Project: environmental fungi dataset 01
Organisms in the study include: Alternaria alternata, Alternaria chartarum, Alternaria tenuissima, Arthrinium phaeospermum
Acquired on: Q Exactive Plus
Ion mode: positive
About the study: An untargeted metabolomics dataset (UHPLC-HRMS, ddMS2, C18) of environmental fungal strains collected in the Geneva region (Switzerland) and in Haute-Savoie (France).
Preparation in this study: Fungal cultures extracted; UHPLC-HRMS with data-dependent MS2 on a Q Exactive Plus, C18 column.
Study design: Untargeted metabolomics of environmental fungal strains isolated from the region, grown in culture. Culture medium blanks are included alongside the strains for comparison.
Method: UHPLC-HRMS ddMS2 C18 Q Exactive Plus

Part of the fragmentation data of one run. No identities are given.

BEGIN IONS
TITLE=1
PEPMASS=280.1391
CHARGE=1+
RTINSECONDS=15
72.0816 21
84.0814 12
87.0321 4
97.0289 5
102.0918 5
112.0398 5
118.0866 13
130.0863 8
198.1126 7
216.1233 26
234.1337 8
244.1183 29
262.1286 100
280.1403 7
END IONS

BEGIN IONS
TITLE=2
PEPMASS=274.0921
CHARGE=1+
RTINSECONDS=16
81.0343 7
84.0451 47
97.0290 88
109.0289 17
114.0554 14
130.0501 100
142.0500 15
154.0499 10
164.0707 13
192.0658 17
226.0712 31
238.0712 87
256.0819 41
274.0925 17
END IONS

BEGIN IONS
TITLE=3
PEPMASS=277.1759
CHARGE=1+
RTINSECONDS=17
69.0706 4
81.0341 6
84.0816 14
86.0972 18
96.0450 5
126.0916 4
128.1072 10
145.1337 7
164.1071 17
211.1441 5
223.1442 100
241.1547 9
259.1653 11
277.1763 33
END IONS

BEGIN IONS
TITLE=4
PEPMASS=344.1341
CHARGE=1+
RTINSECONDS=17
97.0289 5
107.0495 8
119.0496 9
123.0443 16
136.0758 13
147.0441 5
148.0758 14
165.0547 11
182.0810 12
194.0818 6
280.1179 19
308.1132 27
326.1235 100
344.1332 10
END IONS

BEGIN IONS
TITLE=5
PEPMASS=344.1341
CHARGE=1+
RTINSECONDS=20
69.0343 5
97.0288 7
107.0496 9
119.0495 11
123.0444 18
136.0759 15
148.0758 13
165.0549 10
182.0812 13
194.0815 5
280.1183 17
308.1128 28
326.1236 100
344.1346 13
END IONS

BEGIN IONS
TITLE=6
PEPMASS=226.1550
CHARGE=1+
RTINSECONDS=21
70.0659 24
84.0815 16
85.0290 3
112.0761 2
125.0712 35
154.0736 7
181.1340 5
209.1286 100
226.1551 98
END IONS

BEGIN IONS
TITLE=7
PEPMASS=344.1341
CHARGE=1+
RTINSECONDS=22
97.0288 5
107.0495 9
119.0494 10
123.0444 14
136.0760 13
147.0441 5
148.0759 9
165.0546 10
182.0812 12
194.0818 7
280.1181 20
308.1128 31
326.1236 100
344.1352 14
END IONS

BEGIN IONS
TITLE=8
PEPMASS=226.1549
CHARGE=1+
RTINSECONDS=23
70.0659 22
84.0815 14
112.0759 3
125.0712 34
154.0736 7
181.1337 5
209.1286 100
226.1551 97
END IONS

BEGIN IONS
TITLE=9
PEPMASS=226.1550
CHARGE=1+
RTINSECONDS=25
65.8993 2
70.0659 22
84.0815 15
98.0606 3
112.0762 3
125.0712 35
153.0659 3
154.0738 7
181.1337 5
209.1286 100
226.1551 99
END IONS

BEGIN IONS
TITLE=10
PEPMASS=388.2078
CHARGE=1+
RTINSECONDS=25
70.0659 37
82.0658 5
84.0815 12
125.0712 26
179.1180 39
181.1334 4
207.1130 37
209.1287 17
226.1546 5
304.1658 42
334.1761 14
352.1875 10
370.1978 17
388.2080 100
END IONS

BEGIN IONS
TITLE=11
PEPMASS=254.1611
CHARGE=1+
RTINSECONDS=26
70.0659 11
97.0765 2
98.0606 10
122.0967 1
125.0712 10
166.1338 2
167.1179 15
194.1290 15
195.1129 46
208.0975 2
212.1398 1
220.1080 1
237.1352 3
254.1613 100
END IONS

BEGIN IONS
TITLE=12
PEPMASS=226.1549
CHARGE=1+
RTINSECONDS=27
70.0659 26
84.0815 15
98.0605 3
112.0763 2
125.0712 36
129.1024 2
154.0738 6
162.0916 3
181.1336 5
209.0936 2
209.1285 100
212.0101 3
226.1550 99
END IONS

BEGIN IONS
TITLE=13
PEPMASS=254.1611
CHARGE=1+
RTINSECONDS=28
70.0659 10
97.0764 2
98.0605 9
122.0967 2
125.0711 12
167.1179 14
194.1288 9
195.1129 60
237.1347 4
254.1612 100
END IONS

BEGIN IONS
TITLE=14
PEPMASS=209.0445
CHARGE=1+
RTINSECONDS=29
68.9979 11
94.0657 6
95.0497 6
107.0495 5
121.0286 4
135.0442 22
146.0600 4
163.0390 43
165.0547 18
167.0340 11
181.0495 27
191.0339 19
203.9383 7
209.0446 100
END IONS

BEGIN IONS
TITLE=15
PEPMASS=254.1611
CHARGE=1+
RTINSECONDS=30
70.0659 9
98.0605 9
122.0965 2
125.0712 11
167.1180 12
194.1290 7
195.1130 57
237.1351 4
254.1613 100
END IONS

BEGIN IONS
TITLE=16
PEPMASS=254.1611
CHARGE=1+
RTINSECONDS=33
70.0659 10
98.0606 9
125.0712 11
167.1180 13
194.1290 6
195.1129 58
237.1345 4
254.1612 100
END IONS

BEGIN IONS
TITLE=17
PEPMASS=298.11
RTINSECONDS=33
73.0475 9
91.0580 11
92.0575 2
135.0304 4
152.0568 100
153.0407 7
166.0724 8
226.0434 6
228.0222 2
267.0002 4
267.9993 24
282.0508 9
284.0311 15
END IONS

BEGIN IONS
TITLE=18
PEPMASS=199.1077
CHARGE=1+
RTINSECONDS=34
61.0293 5
70.0659 23
100.0762 5
109.0765 13
121.0763 37
125.0712 17
133.0762 9
135.0918 24
137.0710 6
145.0761 5
153.1024 22
163.0866 54
181.0972 59
199.1078 100
END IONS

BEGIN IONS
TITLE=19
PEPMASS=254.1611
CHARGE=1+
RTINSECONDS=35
70.0659 10
98.0606 9
122.0966 1
125.0712 10
167.1180 14
194.1290 6
195.1130 64
237.1348 4
254.1613 100
END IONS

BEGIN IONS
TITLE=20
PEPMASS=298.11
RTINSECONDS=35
73.0476 7
91.0580 7
135.0300 4
152.0568 100
153.0408 7
166.0726 3
226.0436 4
266.9995 2
267.9995 18
282.0518 8
284.0307 11
END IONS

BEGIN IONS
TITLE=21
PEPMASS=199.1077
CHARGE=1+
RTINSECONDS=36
61.0292 4
70.0659 13
100.0762 6
109.0765 15
121.0763 41
125.0712 15
133.0762 9
135.0918 27
137.0709 6
145.0762 6
153.1024 12
163.0867 61
181.0972 58
199.1078 100
END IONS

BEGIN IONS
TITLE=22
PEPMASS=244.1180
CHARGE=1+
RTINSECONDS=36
81.0340 2
84.0815 9
97.0290 11
99.0446 2
100.0762 23
109.0287 4
112.0761 15
124.0760 4
136.0758 3
164.0704 6
196.0968 6
208.0969 42
226.1074 16
244.1180 100
END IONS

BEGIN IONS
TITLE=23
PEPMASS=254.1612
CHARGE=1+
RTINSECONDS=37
70.0659 10
98.0605 9
122.0963 2
125.0712 12
167.1179 12
194.1289 6
195.1129 60
237.1344 4
254.1613 100
END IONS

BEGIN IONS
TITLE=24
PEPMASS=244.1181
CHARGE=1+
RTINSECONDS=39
81.0342 2
84.0815 10
97.0289 10
99.0444 2
100.0762 20
109.0286 3
112.0761 14
124.0759 4
136.0757 3
164.0707 5
196.0969 9
208.0970 43
226.1074 19
244.1181 100
END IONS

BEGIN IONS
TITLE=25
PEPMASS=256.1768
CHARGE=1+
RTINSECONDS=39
60.0564 2
70.0657 2
71.0499 3
72.0816 5
98.0606 13
99.0921 3
124.1122 4
127.0866 4
152.1076 7
169.1337 17
197.1287 38
227.9397 1
239.1503 9
256.1769 100
END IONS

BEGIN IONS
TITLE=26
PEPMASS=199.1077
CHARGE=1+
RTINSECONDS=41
70.0659 14
74.0972 10
100.0762 26
109.0765 13
121.0763 36
125.0712 14
133.0762 8
135.0918 23
145.0759 6
153.1024 13
157.9742 6
163.0866 59
181.0973 59
199.1079 100
END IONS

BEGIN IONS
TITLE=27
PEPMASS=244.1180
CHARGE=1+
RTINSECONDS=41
65.9530 4
65.9568 2
84.0814 9
97.0290 14
100.0762 27
109.0289 2
112.0762 17
124.0760 4
136.0759 4
164.0706 7
196.0967 12
208.0968 40
226.1076 20
244.1180 100
END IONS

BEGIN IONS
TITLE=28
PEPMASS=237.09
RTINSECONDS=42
55.9353 24
97.0081 6
121.0079 49
139.0183 100
167.0493 41
169.9334 7
181.0285 10
183.9122 19
195.0807 7
201.9229 18
203.9388 16
213.9228 79
219.9336 7
231.9332 15
END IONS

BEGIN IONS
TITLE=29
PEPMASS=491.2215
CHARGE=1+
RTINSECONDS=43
108.0142 2
207.1107 3
209.1262 2
251.1367 47
310.7452 2
353.1689 3
371.1810 12
475.3955 2
491.2218 100
END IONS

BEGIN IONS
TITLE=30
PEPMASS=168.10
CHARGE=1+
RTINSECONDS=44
80.9458 2
84.9603 1
98.9562 1
116.9666 7
126.0549 1
130.9821 16
144.9976 28
168.0996 100
END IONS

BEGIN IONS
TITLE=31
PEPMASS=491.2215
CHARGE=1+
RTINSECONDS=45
142.1471 1
177.9143 1
185.8267 1
207.1117 1
208.1188 2
209.1265 2
233.1264 2
251.1365 43
335.1592 1
353.1667 4
371.1785 15
464.0633 1
491.2216 100
END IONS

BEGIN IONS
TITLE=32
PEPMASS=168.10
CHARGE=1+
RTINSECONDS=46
62.9229 2
80.9458 2
98.9558 3
105.9637 2
109.8955 2
116.9666 17
130.9819 38
136.0760 3
139.9821 3
140.0709 2
144.9976 68
168.0996 100
END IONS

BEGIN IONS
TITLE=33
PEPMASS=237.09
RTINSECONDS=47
55.9353 25
120.0811 34
121.0079 42
139.0182 100
167.0493 34
169.9331 7
181.0288 9
183.9119 18
195.0812 7
201.9225 15
203.9382 16
213.9227 71
231.9334 13
237.0908 6
END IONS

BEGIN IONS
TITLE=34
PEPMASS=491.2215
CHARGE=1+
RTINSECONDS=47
66.9538 4
167.1169 1
207.1107 2
208.1182 2
209.1266 4
223.1417 1
233.1252 1
251.1367 52
283.1332 1
335.1588 1
353.1684 4
371.1785 16
491.2215 100
END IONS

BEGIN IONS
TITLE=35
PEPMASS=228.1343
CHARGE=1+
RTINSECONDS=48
69.0707 3
84.0812 2
85.0403 18
86.0972 4
96.0814 3
113.0349 6
113.1076 17
141.1023 32
169.0972 25
183.1130 2
211.1078 100
228.1356 4
END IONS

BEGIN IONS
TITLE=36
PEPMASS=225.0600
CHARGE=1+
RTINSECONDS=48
70.0659 2
73.0474 7
75.0443 2
84.0814 2
91.0581 11
93.0546 2
156.9749 2
192.9984 2
201.9733 2
207.0315 6
209.0112 11
209.0301 12
211.0086 39
225.0617 100
END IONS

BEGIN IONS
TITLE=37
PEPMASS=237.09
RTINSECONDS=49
55.9353 34
120.0810 41
121.0078 45
139.0182 99
167.0494 38
169.9324 10
181.0289 9
183.9125 27
191.0498 6
201.9227 20
203.9385 19
213.9226 100
219.9337 7
231.9333 21
END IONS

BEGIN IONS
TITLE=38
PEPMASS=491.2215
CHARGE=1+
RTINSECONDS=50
179.1158 2
183.1505 2
207.1111 1
208.1176 3
233.1256 2
251.1366 42
335.1582 2
367.4509 2
371.1784 14
483.9718 2
491.2213 100
END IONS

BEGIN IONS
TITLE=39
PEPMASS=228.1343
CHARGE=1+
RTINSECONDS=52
69.0708 4
73.0403 4
84.0815 3
85.0403 20
86.0970 2
96.0815 5
113.0349 3
113.1077 16
141.1024 33
169.0972 16
211.1078 100
228.1348 4
END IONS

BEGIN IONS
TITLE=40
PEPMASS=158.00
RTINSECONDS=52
78.9977 13
97.0081 46
98.9759 4
106.9924 24
111.9687 3
116.9860 4
125.0028 100
134.9965 3
139.0181 4
158.0030 3
END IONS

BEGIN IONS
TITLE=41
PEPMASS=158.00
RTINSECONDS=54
78.9977 15
97.0081 52
98.9758 3
102.0919 2
106.9924 28
111.9689 3
116.9862 5
125.0028 100
134.9965 5
139.0182 5
158.0025 2
END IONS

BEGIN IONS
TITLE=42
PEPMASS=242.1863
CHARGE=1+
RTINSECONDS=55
69.0706 5
84.0814 24
85.0403 11
86.0970 19
96.0812 4
112.0762 10
113.0345 2
113.1077 11
129.1023 4
141.1022 15
152.1439 5
197.1648 11
225.1597 93
242.1862 100
END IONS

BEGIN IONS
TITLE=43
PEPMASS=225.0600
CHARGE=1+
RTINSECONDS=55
73.0475 6
75.0443 2
91.0580 13
93.0545 4
156.9754 2
165.0543 2
171.0314 2
192.9970 2
201.9733 6
207.0310 6
209.0108 14
209.0300 15
211.0082 40
225.0617 100
END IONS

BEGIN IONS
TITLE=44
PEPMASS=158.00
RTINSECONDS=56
78.9977 13
97.0081 45
98.9759 5
102.0915 3
106.9924 26
111.9684 5
116.9861 5
125.0027 100
134.9965 5
139.0183 4
158.0026 2
END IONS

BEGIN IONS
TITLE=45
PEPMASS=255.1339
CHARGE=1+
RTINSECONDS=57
82.0657 5
84.0815 16
94.0656 9
96.0812 4
120.0810 6
146.0970 3
148.1121 61
158.0961 8
175.1230 100
176.1072 8
213.9226 7
219.1129 8
226.9797 4
237.1232 12
END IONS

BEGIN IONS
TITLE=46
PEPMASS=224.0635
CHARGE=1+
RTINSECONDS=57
73.0476 5
91.0577 5
130.9820 5
132.9586 3
155.9749 8
156.9824 6
158.9769 8
177.9559 10
192.0018 3
200.9722 13
208.0322 11
209.0112 4
210.0117 34
224.0642 100
END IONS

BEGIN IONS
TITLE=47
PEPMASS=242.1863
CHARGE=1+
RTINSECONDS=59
69.0706 3
84.0815 23
85.0403 9
86.0971 15
112.0760 7
113.0348 4
113.1077 13
129.1022 4
141.1023 15
152.1437 6
169.0973 3
197.1649 11
225.1598 94
242.1863 100
END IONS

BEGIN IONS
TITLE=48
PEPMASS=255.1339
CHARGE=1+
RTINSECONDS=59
82.0657 6
84.0815 15
94.0656 9
96.0815 4
120.0813 4
132.0807 3
133.0887 4
148.1121 73
158.0966 11
175.1231 100
176.1070 8
213.9225 3
219.1133 9
237.1233 15
END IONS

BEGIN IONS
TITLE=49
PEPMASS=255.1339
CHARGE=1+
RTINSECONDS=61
67.0551 3
82.0657 5
84.0814 14
94.0656 10
96.0813 4
120.0812 5
133.0887 3
148.1121 63
158.0965 11
175.1230 100
176.1071 6
213.9225 6
219.1127 7
237.1232 13
END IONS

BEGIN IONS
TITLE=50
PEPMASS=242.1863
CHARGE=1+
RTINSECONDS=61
69.0705 4
84.0814 22
85.0402 10
86.0971 18
112.0761 7
113.0349 6
113.1078 14
129.1026 5
141.1024 16
152.1439 6
169.0963 4
197.1648 13
225.1598 93
242.1862 100
END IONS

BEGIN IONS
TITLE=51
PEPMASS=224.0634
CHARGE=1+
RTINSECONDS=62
65.8889 7
73.0475 6
91.0582 7
130.9821 7
155.9747 11
156.9829 6
158.9768 7
165.0551 4
177.9564 10
200.9726 16
208.0321 11
209.0122 7
210.0121 36
224.0644 100
END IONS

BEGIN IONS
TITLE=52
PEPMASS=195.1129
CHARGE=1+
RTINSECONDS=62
70.0659 48
98.0606 26
136.0473 2
139.0184 2
195.1128 100
END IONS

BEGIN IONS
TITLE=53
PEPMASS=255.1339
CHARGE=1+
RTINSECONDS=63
82.0658 7
84.0815 16
94.0655 13
120.0810 5
146.0970 2
148.1121 71
158.0966 11
175.1231 100
176.1073 7
184.9693 5
213.9230 11
219.1131 7
226.9786 8
237.1238 14
END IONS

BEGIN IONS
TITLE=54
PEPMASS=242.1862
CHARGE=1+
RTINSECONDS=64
69.0706 2
84.0815 22
85.0402 8
86.0970 14
112.0762 7
113.0349 4
113.1077 12
129.1025 2
141.1020 13
152.1435 8
197.1650 10
225.1598 98
242.1863 100
END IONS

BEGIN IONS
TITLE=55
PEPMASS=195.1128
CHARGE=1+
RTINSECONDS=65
70.0659 48
98.0606 23
136.0476 1
139.0181 2
195.1128 100
END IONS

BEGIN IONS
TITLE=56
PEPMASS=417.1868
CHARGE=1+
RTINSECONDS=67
67.0770 10
94.0658 15
120.0813 17
146.0961 9
148.1121 100
175.1234 17
176.1072 19
315.1337 23
333.1446 12
345.1444 10
363.1560 28
381.1656 50
399.1766 80
417.1867 52
END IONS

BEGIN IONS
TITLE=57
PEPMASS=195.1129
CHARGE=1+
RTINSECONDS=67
70.0659 46
98.0606 25
129.9856 1
136.0476 3
139.0184 3
195.1127 100
END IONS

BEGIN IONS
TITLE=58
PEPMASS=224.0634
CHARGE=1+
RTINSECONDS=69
73.0475 6
91.0581 7
93.0703 4
130.9820 6
132.9587 3
155.9749 8
156.9830 4
158.9771 7
177.9562 12
200.9725 13
208.0326 11
209.0112 4
210.0118 37
224.0642 100
END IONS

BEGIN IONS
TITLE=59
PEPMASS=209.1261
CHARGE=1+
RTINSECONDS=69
66.9504 1
66.9538 1
139.0178 1
157.9805 1
167.0499 1
168.9249 1
184.9692 1
185.9278 6
186.9353 1
203.9384 17
209.1262 100
END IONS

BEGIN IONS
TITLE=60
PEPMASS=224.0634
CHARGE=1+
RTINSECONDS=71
73.0476 6
91.0584 6
130.9818 6
132.9587 4
155.9746 10
156.9825 6
158.9767 6
172.9925 4
177.9562 9
200.9724 16
208.0323 11
209.0118 5
210.0118 36
224.0643 100
END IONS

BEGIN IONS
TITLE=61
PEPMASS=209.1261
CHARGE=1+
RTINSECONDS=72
70.0657 1
79.0551 1
93.0704 1
121.0077 1
139.0180 3
157.9813 2
163.0386 1
167.0498 1
167.9182 1
185.9280 12
185.9694 1
186.9354 2
203.9385 40
209.1263 100
END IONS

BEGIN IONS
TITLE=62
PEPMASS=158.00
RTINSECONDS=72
78.9977 16
97.0081 53
98.9757 4
102.0917 2
106.9924 27
111.9687 3
116.9862 5
125.0027 100
134.9966 5
139.0181 5
END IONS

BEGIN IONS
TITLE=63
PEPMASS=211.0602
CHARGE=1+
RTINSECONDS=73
85.0402 2
91.0547 3
119.0495 14
137.0598 8
141.1024 6
147.0442 6
148.1124 3
150.0312 3
165.0547 100
167.0704 3
169.0972 2
175.1228 4
193.0496 83
211.0605 9
END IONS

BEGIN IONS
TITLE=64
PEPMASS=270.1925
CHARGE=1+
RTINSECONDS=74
69.0704 2
70.0660 2
71.0498 3
85.0404 2
86.0971 5
98.0605 16
113.1076 2
138.1278 5
141.1022 2
166.1227 5
183.1492 16
211.1441 40
253.1657 9
270.1924 100
END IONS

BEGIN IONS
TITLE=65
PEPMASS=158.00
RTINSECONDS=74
65.9685 2
78.9977 15
97.0081 51
98.9758 4
106.9924 25
111.9684 3
116.9862 3
125.0028 100
134.9964 2
139.0182 4
158.0029 2
END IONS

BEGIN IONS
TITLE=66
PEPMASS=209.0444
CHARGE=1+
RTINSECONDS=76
68.9979 14
79.0549 3
95.0497 5
107.0495 4
121.0287 4
123.0441 3
135.0442 16
163.0389 28
165.0547 18
167.0339 7
181.0495 17
191.0339 19
203.9384 8
209.0445 100
END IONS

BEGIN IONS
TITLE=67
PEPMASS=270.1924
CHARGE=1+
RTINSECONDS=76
60.0566 2
70.0658 3
71.0500 2
86.0971 5
98.0605 18
110.0604 2
113.1077 2
138.1278 5
141.1023 3
166.1228 4
183.1492 15
211.1442 37
253.1659 8
270.1925 100
END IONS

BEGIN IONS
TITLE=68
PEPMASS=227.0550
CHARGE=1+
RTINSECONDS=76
68.9979 7
95.0497 3
107.0496 3
135.0442 19
163.0390 34
165.0548 10
167.0338 9
174.9849 2
181.0495 46
191.0338 11
203.9379 2
209.0445 100
END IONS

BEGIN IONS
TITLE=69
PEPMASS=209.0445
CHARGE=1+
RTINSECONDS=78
68.9979 15
79.0548 3
95.0497 6
107.0496 4
121.0286 4
123.0442 3
135.0441 17
137.0598 2
163.0390 29
165.0547 21
167.0340 8
181.0495 17
191.0339 27
209.0445 100
END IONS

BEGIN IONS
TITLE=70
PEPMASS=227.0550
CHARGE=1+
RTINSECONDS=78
68.9979 6
95.0497 3
107.0495 2
121.0287 2
123.0443 2
135.0442 16
163.0390 33
165.0547 10
167.0339 7
181.0495 42
191.0339 13
209.0446 100
END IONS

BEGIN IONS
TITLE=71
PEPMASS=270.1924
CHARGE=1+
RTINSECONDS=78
60.0563 2
70.0660 3
85.0403 2
86.0970 5
98.0606 18
110.0603 2
113.1077 3
138.1280 4
141.1025 3
166.1227 3
183.1493 14
211.1442 38
253.1658 9
270.1925 100
END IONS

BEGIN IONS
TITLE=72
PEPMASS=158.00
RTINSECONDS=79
78.9977 15
97.0081 51
98.9760 3
102.0919 2
106.9924 29
111.9686 3
116.9860 3
125.0027 100
134.9964 3
139.0187 4
140.1070 4
158.0026 3
END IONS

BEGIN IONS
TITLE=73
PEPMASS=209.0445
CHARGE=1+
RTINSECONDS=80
68.9979 13
79.0550 3
95.0498 5
107.0496 3
121.0286 4
123.0444 3
135.0442 16
137.0601 2
163.0390 29
165.0548 19
167.0339 7
181.0495 18
191.0339 27
209.0446 100
END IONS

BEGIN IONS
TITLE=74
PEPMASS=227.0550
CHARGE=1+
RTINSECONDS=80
68.9979 6
95.0498 3
107.0498 3
121.0284 2
135.0441 18
163.0390 33
165.0547 11
167.0340 8
181.0495 47
191.0338 14
209.0444 100
END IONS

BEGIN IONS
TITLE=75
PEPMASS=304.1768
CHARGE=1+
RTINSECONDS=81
70.0660 4
91.0548 12
98.0605 22
120.0810 11
130.0653 3
172.1123 5
175.0871 2
200.1069 10
217.1340 10
244.1441 3
245.1284 42
287.1505 9
298.9851 3
304.1768 100
END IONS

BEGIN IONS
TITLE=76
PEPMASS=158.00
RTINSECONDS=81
78.9977 16
97.0081 47
98.9754 2
102.0917 2
106.9923 26
111.9687 2
116.9864 3
125.0027 100
134.9967 3
139.0183 4
148.0185 2
158.0027 2
END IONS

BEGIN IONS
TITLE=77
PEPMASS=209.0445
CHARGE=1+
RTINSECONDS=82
68.9979 14
79.0549 2
95.0497 5
107.0495 3
121.0287 4
123.0444 3
135.0442 16
163.0390 26
165.0546 19
167.0339 7
181.0495 18
191.0339 24
203.9383 3
209.0445 100
END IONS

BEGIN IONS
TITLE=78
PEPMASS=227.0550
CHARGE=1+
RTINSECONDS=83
68.9979 7
95.0498 2
121.0288 2
123.0444 3
135.0442 17
163.0389 29
165.0547 11
167.0340 8
181.0495 41
191.0337 10
209.0445 100
END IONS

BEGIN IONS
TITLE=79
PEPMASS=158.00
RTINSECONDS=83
57.0707 2
78.9977 16
97.0081 51
98.9758 5
102.0918 2
106.9924 28
111.9687 2
116.9862 5
125.0027 100
134.9962 4
139.0184 4
158.0029 3
END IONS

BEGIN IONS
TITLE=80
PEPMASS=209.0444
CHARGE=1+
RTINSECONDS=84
68.9979 11
79.0550 2
95.0497 5
107.0495 3
121.0285 4
123.0443 3
135.0442 15
163.0390 25
165.0547 18
167.0340 6
181.0495 16
191.0338 20
203.9380 4
209.0445 100
END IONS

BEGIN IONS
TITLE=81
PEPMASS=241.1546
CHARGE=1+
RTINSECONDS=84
69.0706 6
82.0658 10
84.0814 41
96.0449 15
108.0448 60
126.0552 8
152.1071 10
164.1071 57
169.1339 9
181.1336 76
205.1339 5
211.1441 11
223.1441 100
241.1555 7
END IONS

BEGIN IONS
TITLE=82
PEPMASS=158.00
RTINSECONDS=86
78.9977 15
97.0081 46
98.9760 2
106.9923 27
116.9862 3
125.0027 100
134.9966 3
139.0182 4
158.0028 2
END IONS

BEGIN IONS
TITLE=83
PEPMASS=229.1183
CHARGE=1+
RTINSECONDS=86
69.0707 7
70.0659 21
85.0402 26
86.0970 51
96.0813 7
113.0349 13
113.1076 17
116.0709 69
141.1022 56
158.9767 6
169.0973 18
187.0080 6
211.1077 100
229.1194 9
END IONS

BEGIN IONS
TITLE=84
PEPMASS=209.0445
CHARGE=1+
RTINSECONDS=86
68.9979 12
95.0498 5
107.0497 4
121.0286 4
123.0441 3
135.0441 16
163.0389 27
165.0548 18
167.0340 7
181.0496 15
185.9279 3
191.0339 17
203.9384 11
209.0445 100
END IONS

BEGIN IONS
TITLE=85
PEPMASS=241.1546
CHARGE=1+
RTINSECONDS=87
69.0706 7
82.0659 12
84.0815 45
86.0970 6
96.0449 16
108.0448 48
126.0550 6
152.1073 10
164.1070 50
169.1335 6
181.1336 83
211.1437 12
223.1441 100
241.1547 11
END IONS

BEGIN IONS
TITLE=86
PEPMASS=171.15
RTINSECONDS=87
53.9399 4
55.0551 8
69.0706 5
72.0451 52
83.0862 16
86.0970 1
88.9527 1
89.0715 56
97.0651 1
103.9397 3
121.9504 4
126.9559 8
144.9663 10
171.1492 100
END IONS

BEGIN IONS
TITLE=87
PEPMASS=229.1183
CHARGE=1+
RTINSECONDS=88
69.0706 7
70.0659 14
85.0403 24
86.0970 41
96.0814 6
113.0349 10
113.1076 14
116.0709 52
141.1022 56
158.9762 5
169.0971 15
201.1226 4
211.1077 100
229.1186 8
END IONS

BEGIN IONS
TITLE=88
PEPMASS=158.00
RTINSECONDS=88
78.9977 15
97.0081 53
98.9759 2
102.0919 2
106.9923 30
116.9859 3
125.0027 100
139.0180 5
158.0033 2
END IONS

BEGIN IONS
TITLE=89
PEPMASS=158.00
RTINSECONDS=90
78.9977 15
97.0081 54
98.9757 2
106.9924 26
116.9862 2
125.0027 100
139.0182 5
END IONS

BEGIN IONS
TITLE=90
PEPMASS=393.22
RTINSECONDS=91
72.0816 32
86.0970 6
149.0235 20
150.0269 16
150.0909 23
182.1178 6
210.1134 13
216.1239 20
231.1705 13
309.1808 100
339.1924 15
357.2014 48
375.2120 39
393.2231 57
END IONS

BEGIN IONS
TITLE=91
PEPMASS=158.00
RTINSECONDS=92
78.9977 15
97.0081 47
106.9923 28
125.0027 100
139.0182 5
148.0182 2
158.0029 2
END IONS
